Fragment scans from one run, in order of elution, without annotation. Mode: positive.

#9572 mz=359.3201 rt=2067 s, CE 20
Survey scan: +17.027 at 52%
163.074 (100)

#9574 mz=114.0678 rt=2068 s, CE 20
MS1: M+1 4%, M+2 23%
70.065 (98), 114.066 (100)

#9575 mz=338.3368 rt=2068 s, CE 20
90.055 (82), 338.339 (100)

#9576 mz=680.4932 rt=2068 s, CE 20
607.390 (24), 663.457 (100), 664.456 (55), 665.459 (14)

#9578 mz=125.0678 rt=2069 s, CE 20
108.044 (53), 125.071 (100)

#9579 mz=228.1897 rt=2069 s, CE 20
67.053 (48), 81.069 (54), 95.086 (100)

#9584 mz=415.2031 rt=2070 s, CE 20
119.086 (100)

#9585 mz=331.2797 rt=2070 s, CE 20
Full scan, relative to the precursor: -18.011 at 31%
91.054 (100), 149.023 (30)

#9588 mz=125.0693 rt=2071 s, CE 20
84.045 (83), 125.070 (100)

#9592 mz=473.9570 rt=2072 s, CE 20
114.067 (81), 473.959 (100)

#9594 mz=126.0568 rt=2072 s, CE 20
84.044 (100)

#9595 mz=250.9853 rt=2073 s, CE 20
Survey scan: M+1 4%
196.965 (72), 223.977 (100), 241.986 (68), 250.988 (64)

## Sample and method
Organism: Homo sapiens
Instrument: Bruker Impact II QqTOF
Clinical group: compensated NAFLD-related cirrhosis
Method: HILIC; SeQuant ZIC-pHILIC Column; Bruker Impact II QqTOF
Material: serum
Sample: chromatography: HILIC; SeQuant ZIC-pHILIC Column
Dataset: Cirrhosis-related metabolomics study
